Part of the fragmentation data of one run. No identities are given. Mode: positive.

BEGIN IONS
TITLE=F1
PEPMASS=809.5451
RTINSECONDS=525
184.0741 100
809.5418 16
207.9975 6
627.4619 5
185.0778 4
751.4490 3
627.5367 3
146.9803 2
END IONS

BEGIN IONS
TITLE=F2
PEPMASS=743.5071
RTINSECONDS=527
743.5026 100
184.0732 55
226.9543 4
740.4659 4
599.4938 4
601.5198 3
184.0426 3
313.2681 3
339.2907 2
740.9733 2
END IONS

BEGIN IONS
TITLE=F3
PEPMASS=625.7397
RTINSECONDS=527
623.0317 100
622.0284 85
624.0339 19
540.0042 16
625.7451 11
541.0087 7
477.9893 7
475.9904 6
558.0154 6
478.9911 4
END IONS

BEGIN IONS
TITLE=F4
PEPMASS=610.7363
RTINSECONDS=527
610.7329 100
261.1314 3
END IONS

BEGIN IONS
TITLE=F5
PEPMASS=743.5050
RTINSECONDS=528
743.5038 100
184.0729 41
117.0923 3
600.4872 3
599.4954 2
226.9549 2
741.4681 2
216.9245 2
740.5174 2
END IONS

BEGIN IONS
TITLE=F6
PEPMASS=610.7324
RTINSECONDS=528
610.7312 100
261.1306 11
200.9526 5
END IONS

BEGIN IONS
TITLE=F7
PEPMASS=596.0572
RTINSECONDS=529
596.0568 100
184.0717 14
158.9631 7
252.8810 7
184.8911 6
593.3904 6
END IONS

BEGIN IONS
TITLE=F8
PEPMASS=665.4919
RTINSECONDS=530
665.4958 100
353.2274 6
409.2574 4
622.0280 3
184.0775 3
663.4692 3
226.9466 2
END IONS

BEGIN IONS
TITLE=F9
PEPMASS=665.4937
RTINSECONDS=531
665.4946 100
622.0327 7
409.2541 6
353.2299 5
226.9535 5
410.2630 4
158.9649 4
184.0701 4
663.4829 3
END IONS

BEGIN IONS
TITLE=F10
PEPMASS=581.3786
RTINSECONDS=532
581.3823 100
579.3822 5
184.8870 5
226.9515 4
186.1275 4
349.1814 3
END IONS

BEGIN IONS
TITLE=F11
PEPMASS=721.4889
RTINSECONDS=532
721.4870 100
184.0742 19
226.9474 4
158.9661 3
718.4755 3
718.5930 3
252.8760 3
718.7927 2
END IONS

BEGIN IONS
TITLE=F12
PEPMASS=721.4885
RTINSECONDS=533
721.4904 100
184.0734 21
686.4467 6
718.8010 4
718.4448 4
279.2670 3
226.9499 2
184.8934 2
361.2659 2
END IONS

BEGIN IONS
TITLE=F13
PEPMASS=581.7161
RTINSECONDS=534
581.7155 100
579.3796 18
226.9529 5
467.2642 5
425.2613 4
END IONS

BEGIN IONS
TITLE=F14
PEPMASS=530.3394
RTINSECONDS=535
530.3370 100
528.3214 24
528.3982 5
527.3975 4
329.2488 4
END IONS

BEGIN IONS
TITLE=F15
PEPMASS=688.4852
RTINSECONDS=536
685.4633 100
686.4621 63
688.4807 22
353.2274 17
389.2547 11
117.0921 10
409.2559 8
505.3348 8
447.2899 7
621.4148 7
END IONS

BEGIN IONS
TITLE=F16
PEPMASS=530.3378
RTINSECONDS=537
530.3393 100
527.3911 36
528.3239 21
528.3955 16
143.0864 4
END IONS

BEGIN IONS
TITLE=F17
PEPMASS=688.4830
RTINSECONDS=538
685.4601 100
686.4578 67
688.4818 31
447.2915 21
175.1329 20
679.4562 19
621.4130 19
117.0899 18
686.9401 17
563.3720 16
END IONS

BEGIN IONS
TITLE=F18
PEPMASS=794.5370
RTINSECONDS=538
794.5373 100
184.0727 88
613.4777 31
737.4684 30
606.5507 13
614.4799 12
738.4733 11
605.5485 10
146.9814 7
607.5539 5
END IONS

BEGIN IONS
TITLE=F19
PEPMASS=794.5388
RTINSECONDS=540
184.0734 100
794.5366 94
613.4754 55
737.4698 43
738.4758 16
606.5492 14
605.5485 14
614.4801 14
780.5516 12
146.9816 9
END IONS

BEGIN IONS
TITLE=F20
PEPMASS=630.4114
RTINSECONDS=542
630.4130 100
299.0572 10
355.0674 10
158.9652 8
226.9485 8
225.0409 7
90.9758 6
223.0586 6
627.4230 6
628.3968 6
END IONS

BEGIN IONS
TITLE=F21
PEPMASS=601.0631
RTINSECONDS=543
601.0624 100
599.3983 8
598.8936 7
598.3832 5
226.9528 4
563.3836 4
END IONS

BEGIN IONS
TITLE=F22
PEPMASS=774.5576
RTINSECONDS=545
184.0730 100
772.5236 31
773.0217 28
633.5046 7
756.5534 7
757.5553 7
185.0761 7
771.4919 6
226.9503 6
771.8262 6
END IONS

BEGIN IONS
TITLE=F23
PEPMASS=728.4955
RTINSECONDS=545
728.4969 100
585.4825 6
320.8615 5
341.3047 4
589.4785 4
708.1314 4
184.0717 4
587.4918 3
725.4569 3
586.4882 3
END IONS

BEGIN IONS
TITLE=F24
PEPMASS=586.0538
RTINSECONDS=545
586.0530 100
184.8881 6
252.8759 5
584.3914 4
216.9207 4
583.4057 4
117.0918 4
558.0087 3
226.9513 3
END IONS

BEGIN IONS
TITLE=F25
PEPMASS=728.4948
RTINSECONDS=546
728.4958 100
184.0729 5
341.3026 3
589.4811 3
226.9493 3
585.4798 3
725.4478 2
586.4828 2
708.1251 2
252.8774 2
END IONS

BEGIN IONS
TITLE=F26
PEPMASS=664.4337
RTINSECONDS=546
664.4330 100
622.0264 9
158.9659 8
661.4503 7
226.9482 7
661.7463 6
662.4144 5
184.0734 4
END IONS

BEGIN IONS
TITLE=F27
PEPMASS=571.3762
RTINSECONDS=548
571.3790 100
346.7827 6
END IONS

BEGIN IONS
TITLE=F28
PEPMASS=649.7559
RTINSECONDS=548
649.7587 100
647.4744 10
630.0775 7
226.9493 6
647.0636 6
646.7379 5
646.4670 5
END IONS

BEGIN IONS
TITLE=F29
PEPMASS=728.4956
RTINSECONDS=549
728.4950 100
184.0736 2
585.4823 2
341.3050 1
447.2940 1
505.3342 1
679.4606 1
175.1314 1
339.2823 1
226.9525 1
END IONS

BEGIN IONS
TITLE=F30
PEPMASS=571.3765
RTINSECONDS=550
571.3768 100
158.9638 8
226.9494 7
184.8900 6
90.9735 5
185.8926 5
252.8672 5
568.3288 4
569.3765 4
END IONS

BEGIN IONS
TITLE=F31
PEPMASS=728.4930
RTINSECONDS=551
728.4937 100
184.0731 2
563.3737 1
589.4794 1
447.2899 1
320.8579 1
621.4153 1
726.5124 1
389.2468 1
117.0925 1
END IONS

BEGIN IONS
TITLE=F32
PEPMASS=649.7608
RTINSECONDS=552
649.7596 100
226.9519 6
158.9622 4
378.8200 4
252.8731 4
647.4762 4
447.2911 4
451.3724 3
184.0712 3
END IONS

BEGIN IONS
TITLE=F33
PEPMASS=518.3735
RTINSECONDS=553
361.1916 100
417.2530 67
473.3149 38
362.1920 31
305.1279 30
418.2541 23
474.3170 8
451.3725 7
184.8876 6
306.1394 3
END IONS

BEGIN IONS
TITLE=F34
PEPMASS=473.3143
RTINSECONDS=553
361.1905 100
305.1283 54
362.1945 35
417.2542 19
249.0665 18
306.1326 9
184.8887 8
418.2558 5
473.3156 4
250.0730 4
END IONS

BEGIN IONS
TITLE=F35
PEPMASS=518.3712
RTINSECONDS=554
361.1908 100
417.2516 60
362.1942 34
473.3151 23
305.1278 19
474.3215 14
418.2522 13
184.8869 10
249.0686 8
306.1270 7
END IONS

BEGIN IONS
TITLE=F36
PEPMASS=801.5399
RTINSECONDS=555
184.0727 100
801.5412 27
185.0750 5
798.5546 4
780.5562 4
782.5568 3
799.5591 3
341.3018 3
641.5069 3
226.9495 3
END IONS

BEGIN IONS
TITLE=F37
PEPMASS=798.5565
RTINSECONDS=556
184.0729 100
780.5469 7
185.0733 6
798.5552 4
781.5545 3
341.2999 3
796.5346 3
782.5688 2
795.5256 2
613.4740 2
END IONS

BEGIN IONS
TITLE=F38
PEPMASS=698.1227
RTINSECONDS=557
184.0724 100
698.1235 51
226.9500 14
311.2923 7
185.0766 5
638.4488 5
696.4883 4
158.9640 4
695.4404 4
86.0967 3
END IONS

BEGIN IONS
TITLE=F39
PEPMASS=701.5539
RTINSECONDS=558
184.0725 100
698.4567 26
698.7928 14
698.1214 14
226.9502 10
699.1263 8
185.0751 5
699.4614 5
683.4446 3
158.9652 3
END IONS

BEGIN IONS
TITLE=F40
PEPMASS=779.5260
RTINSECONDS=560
779.5260 100
184.0726 71
776.5091 31
776.8400 24
776.1677 18
777.5420 6
226.9504 6
777.1718 6
185.0771 5
621.4827 5
END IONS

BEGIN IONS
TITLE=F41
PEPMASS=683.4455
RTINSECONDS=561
683.4456 100
226.9491 8
681.4348 5
216.9231 3
158.9668 3
680.5184 3
END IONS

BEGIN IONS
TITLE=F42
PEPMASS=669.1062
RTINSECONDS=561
669.1046 100
226.9508 15
158.9641 12
335.2184 8
667.4551 8
391.2410 4
666.4520 4
389.2520 4
623.0200 3
227.1253 3
END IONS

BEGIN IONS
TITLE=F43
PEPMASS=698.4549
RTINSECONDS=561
184.0727 100
698.4556 32
226.9502 12
311.2942 6
185.0753 3
638.4479 3
654.4269 3
125.0008 3
695.5273 3
158.9646 2
END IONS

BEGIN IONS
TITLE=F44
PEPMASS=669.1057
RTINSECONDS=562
669.1063 100
226.9491 11
335.2189 6
622.0234 6
666.0826 5
667.4487 5
666.4161 5
158.9639 4
667.0878 4
337.2728 4
END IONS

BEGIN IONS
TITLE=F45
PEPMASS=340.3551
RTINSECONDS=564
340.3554 100
88.0753 12
338.3387 5
END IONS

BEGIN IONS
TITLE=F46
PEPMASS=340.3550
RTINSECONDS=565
340.3557 100
88.0747 11
338.3396 4
184.8842 2
END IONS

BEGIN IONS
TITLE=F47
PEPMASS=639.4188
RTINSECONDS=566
639.4196 100
226.9449 4
216.9230 4
637.0630 3
635.8995 3
637.4066 3
447.2885 3
90.9760 3
242.8418 3
346.7821 2
END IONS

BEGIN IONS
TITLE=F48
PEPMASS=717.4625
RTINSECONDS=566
717.4702 100
226.9494 13
184.0741 11
715.5023 9
715.1182 9
714.4861 8
715.4297 7
362.9301 4
577.5133 4
158.9617 4
END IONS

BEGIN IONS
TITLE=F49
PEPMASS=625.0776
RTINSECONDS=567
622.0231 100
623.0261 17
540.0005 10
625.0786 4
558.0113 4
477.9845 4
393.9665 2
475.9893 2
END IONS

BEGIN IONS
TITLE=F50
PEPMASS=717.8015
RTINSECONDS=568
717.8030 100
184.0720 9
715.5120 7
226.9501 6
715.4492 5
320.8609 5
216.9227 3
669.4525 3
158.9631 3
540.4706 3
END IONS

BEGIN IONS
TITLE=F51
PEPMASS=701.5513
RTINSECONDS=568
184.0724 100
226.9500 21
158.9635 5
185.0736 4
698.4533 3
362.9230 3
654.4180 3
90.9763 3
699.4839 3
698.7953 3
END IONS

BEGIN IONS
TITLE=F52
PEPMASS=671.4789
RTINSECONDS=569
671.4789 100
669.1017 24
668.7682 18
669.4402 15
335.2163 10
669.7734 6
391.2408 5
265.9606 3
654.0992 2
158.9658 2
END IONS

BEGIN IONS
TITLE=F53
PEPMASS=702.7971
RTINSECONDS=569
184.0720 100
702.7910 50
226.9509 26
158.9622 6
185.0747 6
355.0668 4
362.9240 4
700.1010 4
700.4525 3
299.0618 3
END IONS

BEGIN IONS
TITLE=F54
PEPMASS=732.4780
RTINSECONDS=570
732.4775 100
226.9489 33
184.0728 23
729.4795 9
688.1323 8
730.4941 7
362.9190 7
339.2862 7
456.8350 6
663.4705 6
END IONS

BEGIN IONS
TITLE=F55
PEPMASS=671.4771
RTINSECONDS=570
671.4787 100
669.1074 12
669.4419 9
335.2158 6
668.7690 4
184.0728 4
391.2398 4
226.9523 3
669.7756 3
265.9591 3
END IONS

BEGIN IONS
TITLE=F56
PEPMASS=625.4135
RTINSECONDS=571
622.0226 100
623.0247 25
540.0007 11
625.4130 5
558.0118 4
477.9840 4
393.9656 3
455.9817 3
475.9897 2
541.0020 2
END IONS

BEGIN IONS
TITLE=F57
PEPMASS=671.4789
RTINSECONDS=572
671.4785 100
669.4611 30
335.2155 10
226.9490 7
669.0990 7
265.9608 6
333.1967 5
668.7744 4
391.2438 4
158.9644 4
END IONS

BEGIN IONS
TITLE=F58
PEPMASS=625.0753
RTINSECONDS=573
622.0220 100
623.0259 17
540.0004 10
625.0774 4
477.9842 4
558.0106 3
475.9878 2
END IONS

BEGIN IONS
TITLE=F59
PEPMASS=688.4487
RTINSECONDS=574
688.4507 100
226.9499 9
216.9216 8
685.4262 4
686.4546 4
184.0748 2
184.8882 2
END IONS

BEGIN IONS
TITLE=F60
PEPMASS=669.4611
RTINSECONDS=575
669.4614 100
226.9474 11
333.2011 11
158.9631 9
389.2286 6
335.2161 5
622.0229 4
337.2713 4
644.0885 4
666.4745 3
END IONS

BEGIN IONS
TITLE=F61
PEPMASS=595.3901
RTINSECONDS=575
595.3913 100
252.8742 11
226.9532 10
184.8888 7
158.9638 7
320.8619 5
90.9773 3
346.7828 2
389.2467 2
END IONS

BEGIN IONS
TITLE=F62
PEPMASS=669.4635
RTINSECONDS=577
669.4628 100
226.9497 12
333.2002 10
389.2293 7
158.9627 6
644.0928 5
622.0258 5
644.4236 4
337.2706 3
650.1755 3
END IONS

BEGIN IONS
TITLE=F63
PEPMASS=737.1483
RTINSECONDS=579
737.1454 100
226.9486 39
669.4546 17
158.9631 13
265.9576 11
597.4800 11
184.0725 11
670.4708 6
735.5190 6
598.4931 6
END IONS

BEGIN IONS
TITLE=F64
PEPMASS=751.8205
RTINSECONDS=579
751.8202 100
226.9490 18
216.9203 16
184.0709 13
749.4689 6
732.4728 5
749.1333 5
158.9622 4
END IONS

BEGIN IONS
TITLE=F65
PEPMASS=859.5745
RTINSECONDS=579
859.5778 100
226.9505 19
207.9934 8
158.9634 7
216.9207 6
420.8815 5
352.8905 4
388.8468 4
265.9584 4
184.0700 4
END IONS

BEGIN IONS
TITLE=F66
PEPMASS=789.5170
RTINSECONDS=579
786.5300 100
787.0327 95
184.0716 68
787.5350 52
647.4960 40
605.5425 19
648.4987 13
606.5459 7
226.9494 6
185.0725 5
END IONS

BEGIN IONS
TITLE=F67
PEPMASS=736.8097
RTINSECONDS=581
736.8090 100
597.4818 57
226.9474 45
158.9622 24
311.2506 15
598.4763 14
184.0704 12
734.4565 12
362.9203 9
669.4640 8
END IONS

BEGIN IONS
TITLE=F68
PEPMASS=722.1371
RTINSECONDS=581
722.1331 100
226.9496 18
184.0699 10
719.4683 8
158.9630 7
216.9184 6
664.4515 6
540.4710 6
673.7696 5
252.8705 4
END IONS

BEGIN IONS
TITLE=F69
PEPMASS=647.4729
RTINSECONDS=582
644.4188 100
647.4717 72
644.0848 62
644.7536 56
645.0882 25
645.4232 11
335.2136 5
644.3231 4
226.9481 4
158.9613 4
END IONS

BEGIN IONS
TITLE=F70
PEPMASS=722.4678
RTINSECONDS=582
722.4656 100
226.9458 13
216.9195 9
540.4661 9
664.4556 7
184.0690 6
320.8536 5
719.4450 4
252.8726 4
158.9591 4
END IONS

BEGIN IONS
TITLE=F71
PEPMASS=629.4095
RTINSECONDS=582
629.4113 100
226.9501 14
158.9604 5
218.9184 4
626.4112 4
627.8909 4
447.2891 4
354.9031 3
252.8721 3
627.6701 3
END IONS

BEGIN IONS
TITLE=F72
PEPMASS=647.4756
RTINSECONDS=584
644.4188 100
647.4733 86
644.0862 66
644.7538 55
645.0880 34
645.4210 11
335.2133 6
391.2415 6
226.9482 6
645.3636 4
END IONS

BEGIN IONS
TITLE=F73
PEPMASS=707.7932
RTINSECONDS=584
707.7923 100
184.0727 7
226.9497 6
200.9495 5
704.7859 5
705.5064 4
158.9631 4
647.4783 4
705.7635 4
265.9575 3
END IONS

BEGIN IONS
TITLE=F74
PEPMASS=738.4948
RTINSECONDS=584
736.8071 100
597.4792 55
226.9487 27
673.4871 24
598.4774 21
674.4896 17
735.5181 16
311.2509 15
158.9630 13
669.4585 12
END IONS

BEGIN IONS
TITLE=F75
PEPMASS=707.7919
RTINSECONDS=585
707.7944 100
226.9493 10
200.9489 6
158.9614 4
216.9225 4
647.4762 3
705.0919 3
265.9590 3
90.9739 3
705.4826 3
END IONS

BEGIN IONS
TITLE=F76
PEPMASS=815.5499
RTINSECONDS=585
815.5498 100
184.0705 23
207.9949 10
226.9472 5
812.5086 3
605.5367 3
813.5437 2
120.9649 2
216.9184 2
627.5184 2
END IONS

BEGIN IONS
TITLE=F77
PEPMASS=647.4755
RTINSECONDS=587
647.4757 100
644.4208 27
644.0889 18
644.7567 15
335.2127 11
645.0909 8
391.2430 4
226.9514 3
645.4210 3
313.2716 2
END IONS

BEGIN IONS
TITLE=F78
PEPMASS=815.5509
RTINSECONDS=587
815.5507 100
184.0703 21
207.9967 6
226.9489 4
812.5201 3
389.2485 2
813.5051 2
627.5255 2
673.5023 2
117.0880 1
END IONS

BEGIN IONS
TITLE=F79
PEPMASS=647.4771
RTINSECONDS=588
647.4763 100
644.4208 11
644.0879 11
335.2146 8
644.7557 7
391.2376 6
226.9489 5
645.0933 4
645.4252 3
313.2712 2
END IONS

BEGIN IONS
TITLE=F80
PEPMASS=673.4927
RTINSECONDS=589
673.4922 100
335.2124 6
391.2421 4
265.9589 3
671.4758 3
129.9857 3
226.9453 2
670.4532 2
653.4204 2
158.9648 2
END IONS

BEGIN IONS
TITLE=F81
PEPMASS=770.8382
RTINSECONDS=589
226.9480 100
770.8295 99
184.0709 67
362.9201 31
627.5289 18
158.9632 17
430.9103 17
294.9362 14
626.5135 13
361.2709 13
END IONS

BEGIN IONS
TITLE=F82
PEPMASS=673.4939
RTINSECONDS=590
673.4919 100
335.2189 7
391.2402 4
265.9581 3
671.4677 2
336.2175 2
226.9492 2
339.2853 2
216.9216 1
653.9113 1
END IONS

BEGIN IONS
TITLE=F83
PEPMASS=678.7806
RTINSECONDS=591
678.7811 100
675.4949 56
676.4999 25
675.4254 13
226.9521 11
216.9203 10
200.9494 9
676.4281 8
158.9651 7
675.9208 7
END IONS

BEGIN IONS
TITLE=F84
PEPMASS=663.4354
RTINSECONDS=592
663.4355 100
226.9481 26
158.9629 15
252.8733 14
320.8620 13
90.9761 12
661.4548 10
661.4072 9
660.4105 7
265.9602 7
END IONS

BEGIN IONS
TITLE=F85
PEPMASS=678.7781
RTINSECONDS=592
678.7784 100
675.4991 33
676.5009 13
675.4341 12
226.9482 11
200.9484 6
676.1845 5
252.8723 4
676.4198 4
158.9664 4
END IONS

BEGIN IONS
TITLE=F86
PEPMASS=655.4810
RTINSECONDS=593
655.4809 100
226.9485 14
653.6633 11
158.9596 11
653.4194 11
653.9149 9
216.9208 8
653.7582 6
375.2508 6
90.9774 6
END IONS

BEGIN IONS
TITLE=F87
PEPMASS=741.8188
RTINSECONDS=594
741.8185 100
673.4916 28
226.9476 20
265.9610 20
597.4790 14
674.4931 14
158.9648 13
671.4795 11
216.9220 10
739.1141 9
END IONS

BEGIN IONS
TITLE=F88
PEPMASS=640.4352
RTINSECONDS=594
640.4385 100
638.7448 14
226.9491 13
313.2659 9
129.9847 8
265.9596 8
293.2080 8
145.1001 8
615.0650 7
216.9191 6
END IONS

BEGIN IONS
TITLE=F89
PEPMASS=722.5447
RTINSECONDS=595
722.5436 100
226.9495 9
719.4828 7
655.4806 7
719.9860 6
216.9193 5
720.4899 4
656.4785 3
184.0728 2
352.8890 2
END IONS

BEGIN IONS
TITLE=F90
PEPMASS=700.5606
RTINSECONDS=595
264.2650 100
226.9481 45
265.2687 17
520.5023 17
282.2751 16
252.2662 13
158.9633 10
678.1166 10
700.5670 10
521.5049 9
END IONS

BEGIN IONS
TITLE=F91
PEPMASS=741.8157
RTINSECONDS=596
741.8175 100
671.4726 33
673.4855 17
226.9477 17
672.4912 16
216.9194 11
265.9566 8
200.9493 7
129.9862 7
158.9632 7
END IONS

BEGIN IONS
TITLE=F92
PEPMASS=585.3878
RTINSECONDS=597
585.3850 100
158.9630 19
226.9497 16
216.9217 12
243.9402 11
90.9751 7
184.8863 6
252.8699 5
312.8354 5
END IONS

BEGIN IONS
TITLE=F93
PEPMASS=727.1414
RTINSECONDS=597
727.1423 100
723.5514 29
226.9498 19
724.5446 12
216.9201 11
158.9645 9
388.8463 7
320.8622 6
129.9868 5
724.1248 5
END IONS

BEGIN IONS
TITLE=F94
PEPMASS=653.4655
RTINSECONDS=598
653.4664 100
226.9469 9
317.2078 6
650.0958 6
373.2332 5
158.9633 5
243.9406 4
634.4130 4
216.9219 4
650.4405 3
END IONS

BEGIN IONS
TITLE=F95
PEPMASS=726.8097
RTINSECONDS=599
726.8060 100
723.5455 56
226.9489 35
216.9201 24
724.5480 24
265.9585 10
655.4762 9
724.4853 9
524.8238 7
320.8612 7
END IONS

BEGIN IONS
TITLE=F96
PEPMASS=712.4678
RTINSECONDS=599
712.4700 100
573.4822 14
226.9482 10
645.4612 9
216.9201 9
158.9617 7
574.4816 7
90.9758 7
652.4619 5
709.4507 5
END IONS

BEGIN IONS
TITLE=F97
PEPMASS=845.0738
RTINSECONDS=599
845.0732 100
226.9514 11
265.9599 7
184.0701 6
819.8690 4
820.2063 4
843.5428 4
820.5345 2
158.9624 2
790.5220 2
END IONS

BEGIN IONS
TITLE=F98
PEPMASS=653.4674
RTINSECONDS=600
653.4675 100
317.2045 25
226.9488 7
634.0820 6
373.2303 6
650.4332 4
337.2675 4
634.4133 4
651.0783 3
634.7587 3
END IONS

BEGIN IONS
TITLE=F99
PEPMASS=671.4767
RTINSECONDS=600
671.4784 100
226.9491 13
333.1994 11
649.0966 9
648.7569 8
265.9587 8
389.2253 7
669.4458 5
339.2824 5
669.9615 5
END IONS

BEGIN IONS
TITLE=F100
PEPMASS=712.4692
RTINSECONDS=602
712.4675 100
226.9487 16
573.4760 15
158.9626 13
216.9183 9
647.4178 6
646.4714 6
265.9576 5
243.9383 5
574.4857 5
END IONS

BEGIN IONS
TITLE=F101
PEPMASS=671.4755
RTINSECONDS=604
671.4779 100
669.4614 55
669.9574 39
668.4352 24
226.9501 16
668.7753 14
668.1091 12
333.1988 11
265.9591 7
668.1777 6
END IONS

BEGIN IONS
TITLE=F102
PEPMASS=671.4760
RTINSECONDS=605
671.4791 100
669.4547 69
669.9632 54
668.4412 40
668.1021 21
668.7747 21
226.9490 18
265.9592 15
158.9634 12
389.2259 11
END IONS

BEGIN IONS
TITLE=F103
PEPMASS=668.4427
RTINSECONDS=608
668.4412 100
226.9494 60
158.9622 26
90.9757 9
665.4324 4
333.2000 3
216.9210 3
END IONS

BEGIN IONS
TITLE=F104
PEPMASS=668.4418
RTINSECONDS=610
668.4409 100
226.9486 38
158.9622 17
90.9765 8
265.9566 3
622.0211 3
665.4390 3
634.8999 3
216.9165 2
END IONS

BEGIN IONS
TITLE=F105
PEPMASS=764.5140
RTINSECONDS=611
623.4952 100
624.4987 56
226.9492 20
761.1663 20
761.4987 19
760.8297 16
625.5032 11
761.8318 9
158.9618 8
746.4908 7
END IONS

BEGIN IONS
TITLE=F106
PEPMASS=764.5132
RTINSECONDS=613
623.4953 100
624.4992 47
761.5007 18
226.9489 17
761.1698 15
760.8273 8
625.5024 7
313.2727 5
95.0849 5
90.9753 5
END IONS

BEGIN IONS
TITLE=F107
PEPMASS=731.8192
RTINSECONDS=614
731.8134 100
226.9495 50
158.9626 19
129.9839 11
729.4832 9
265.9592 8
320.8647 6
216.9235 6
184.0707 6
362.9199 6
END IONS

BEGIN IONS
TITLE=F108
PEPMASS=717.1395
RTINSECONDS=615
717.1393 100
226.9493 27
715.5100 15
158.9662 11
657.4992 9
216.9233 9
573.4801 8
243.9413 8
714.5050 5
218.9197 5
END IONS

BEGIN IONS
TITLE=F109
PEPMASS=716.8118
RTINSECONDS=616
716.8065 100
226.9486 29
158.9657 17
216.9272 7
218.9180 7
657.4973 7
END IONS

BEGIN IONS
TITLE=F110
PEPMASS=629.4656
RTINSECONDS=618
629.4678 100
226.9477 13
317.2063 10
158.9626 8
558.4769 6
218.9191 4
559.4915 3
373.2368 3
90.9749 3
626.4105 3
END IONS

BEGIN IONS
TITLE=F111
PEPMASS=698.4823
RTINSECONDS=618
698.4780 100
226.9487 66
158.9627 32
629.4666 13
216.9197 9
265.9597 8
362.9251 7
682.9341 6
696.7878 6
631.4767 5
END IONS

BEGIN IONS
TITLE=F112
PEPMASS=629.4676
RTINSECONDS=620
629.4678 100
317.2049 16
373.2337 10
226.9505 8
158.9621 7
558.4706 5
559.4766 5
218.9151 4
90.9757 3
318.2078 3
END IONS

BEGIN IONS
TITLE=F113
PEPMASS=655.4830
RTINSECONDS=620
655.4819 100
653.7678 22
653.4355 15
226.9484 8
158.9640 6
373.2302 6
216.9190 6
317.2085 5
375.2400 3
218.9174 2
END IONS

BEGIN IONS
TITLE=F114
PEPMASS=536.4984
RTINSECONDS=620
262.2494 100
263.2531 23
129.9868 21
280.2610 15
250.2512 14
265.9601 12
90.9761 8
158.9629 7
281.2610 5
226.9502 4
END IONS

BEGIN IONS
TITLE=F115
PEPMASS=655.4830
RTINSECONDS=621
655.4816 100
317.2041 16
653.4323 10
653.7669 6
226.9492 6
216.9210 5
373.2314 4
158.9630 3
339.2865 3
319.2204 2
END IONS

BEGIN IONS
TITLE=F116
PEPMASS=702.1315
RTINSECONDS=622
702.1317 100
226.9490 97
698.9807 73
698.4803 38
699.4864 35
699.4037 33
158.9633 28
700.4142 21
700.5043 16
90.9751 16
END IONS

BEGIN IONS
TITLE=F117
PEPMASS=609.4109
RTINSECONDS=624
609.4048 100
129.9865 16
158.9635 12
265.9615 7
226.9504 7
200.9566 6
216.9199 6
151.0996 4
END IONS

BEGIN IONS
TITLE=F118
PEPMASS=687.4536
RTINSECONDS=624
687.4532 100
216.9187 15
226.9507 14
158.9630 11
218.9164 5
685.4520 5
265.9577 5
184.0722 4
685.5819 4
90.9758 3
END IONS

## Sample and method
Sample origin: Mus musculus
MS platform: impact
Preparation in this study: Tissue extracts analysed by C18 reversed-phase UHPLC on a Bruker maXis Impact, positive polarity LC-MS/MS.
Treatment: Trichomonas colonization
Material: uterus
Method: C18 RP-UHPLC positive maXis Impact
Tags: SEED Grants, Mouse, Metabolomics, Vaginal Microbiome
